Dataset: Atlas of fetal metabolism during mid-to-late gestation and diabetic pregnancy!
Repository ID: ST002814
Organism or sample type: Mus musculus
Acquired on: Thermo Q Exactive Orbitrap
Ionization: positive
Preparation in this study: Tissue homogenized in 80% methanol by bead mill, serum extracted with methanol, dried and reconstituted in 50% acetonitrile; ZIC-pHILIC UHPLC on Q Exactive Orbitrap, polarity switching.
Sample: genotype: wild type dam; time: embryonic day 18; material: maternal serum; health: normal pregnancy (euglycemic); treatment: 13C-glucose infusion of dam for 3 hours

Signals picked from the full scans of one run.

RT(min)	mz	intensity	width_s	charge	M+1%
6.55	158.117	7.1e4	37	-	-
6.55	342.201	6.0e4	16	-	-
6.55	133.097	5.9e4	34	-	-
6.55	147.022	5.8e4	26	-	-
6.55	192.123	4.0e4	23	-	-
6.55	221.018	3.6e4	13	-	-
6.55	276.155	2.8e4	13	-	-
6.55	104.042	2.4e4	13	-	-
6.55	156.102	2.3e4	16	-	-
6.60	315.157	2.8e5	32	1	11
6.60	199.036	1.5e5	28	-	-
6.60	334.138	4.6e4	16	-	-
6.60	190.118	3.2e4	26	-	-
6.60	292.009	3.0e4	19	-	-
6.60	178.107	2.7e4	35	-	-
6.66	148.060	3.0e5	31	-	-
6.66	361.170	1.1e5	19	-	-
6.66	328.105	4.8e4	16	-	-
6.66	247.057	4.4e4	16	-	-
6.66	334.125	3.4e4	13	-	-
6.66	185.055	3.3e4	13	-	-
6.66	207.097	3.3e4	23	-	-
6.71	127.050	2.4e5	18	-	-
6.71	413.096	2.0e5	18	-	-
6.71	102.128	1.9e5	21	-	-
6.71	211.088	1.6e5	21	-	-
6.71	363.065	1.5e5	12	-	-
6.71	168.076	1.3e5	21	-	-
6.71	212.179	1.0e5	31	-	-
6.71	260.089	9.2e4	19	-	-
6.71	259.048	8.7e4	19	-	-
6.71	259.077	8.7e4	13	-	-
6.71	389.115	8.4e4	24	-	-
6.71	259.201	6.2e4	15	-	-
6.71	351.157	4.8e4	18	-	-
6.71	435.078	4.6e4	15	-	-
6.71	216.062	3.4e4	16	-	-
6.71	192.086	3.4e4	15	-	-
6.71	275.123	3.1e4	13	-	-
6.76	176.128	2.4e5	21	-	-
6.76	212.129	2.2e5	25	-	-
6.76	212.011	1.9e5	24	-	-
6.76	212.086	1.6e5	31	-	-
6.76	76.040	1.2e5	28	-	-
6.76	304.085	1.1e5	12	-	-
6.76	248.112	8.3e4	21	-	-
6.76	258.979	6.6e4	15	-	-
6.76	238.091	4.7e4	28	-	-
6.76	254.069	4.5e4	15	-	-
6.76	279.064	3.8e4	12	-	-
6.76	190.049	3.6e4	25	-	-
6.76	853.494	3.6e4	22	-	-
6.76	240.035	3.1e4	12	-	-
6.81	302.070	3.2e5	15	1	17
6.81	176.077	3.1e5	12	-	-
6.81	165.075	3.0e5	15	-	-
6.81	116.046	2.2e5	15	-	-
6.81	206.133	2.0e5	15	-	-
6.81	367.133	1.4e5	21	-	-
6.81	129.054	1.3e5	12	-	-
6.81	147.065	1.3e5	15	-	-
6.81	202.068	1.3e5	21	-	-
6.81	186.096	1.2e5	15	-	-
6.81	198.022	9.6e4	15	-	-
6.81	210.097	9.4e4	12	-	-
6.81	146.060	9.2e4	15	-	-
6.81	301.073	8.7e4	12	-	-
6.81	181.070	8.0e4	12	-	-
6.81	216.086	7.9e4	21	-	-
6.81	198.128	7.9e4	18	-	-
6.81	256.102	7.6e4	12	-	-
6.81	208.088	7.6e4	24	-	-
6.81	270.127	7.1e4	18	-	-
6.81	282.940	6.9e4	18	-	-
6.81	226.108	6.5e4	18	-	-
6.81	178.070	6.2e4	30	-	-
6.81	111.044	4.9e4	12	-	-
6.81	228.122	4.6e4	53	-	-
6.81	191.110	3.7e4	28	-	-
6.86	310.112	3.7e5	15	1	16
6.86	145.049	3.6e5	18	1	19
6.86	162.076	3.1e5	24	1	14
6.86	212.111	2.7e5	18	-	-
6.86	228.107	2.5e5	15	-	-
6.86	122.027	2.3e5	30	-	-
6.86	707.074	2.3e5	15	-	-
6.86	299.305	2.2e5	15	-	-
6.86	234.096	2.1e5	18	-	-
6.86	212.126	2.0e5	33	-	-
6.86	183.096	2.0e5	18	-	-
6.86	338.049	1.8e5	18	-	-
6.86	263.068	1.7e5	18	-	-
6.86	340.046	1.7e5	12	-	-
6.86	278.109	1.5e5	12	-	-
6.86	213.094	1.4e5	37	-	-
6.86	197.007	1.4e5	21	-	-
6.86	166.086	1.4e5	24	-	-
6.86	256.165	1.3e5	47	-	-
6.86	721.052	1.3e5	15	-	-
6.86	240.117	1.2e5	18	-	-
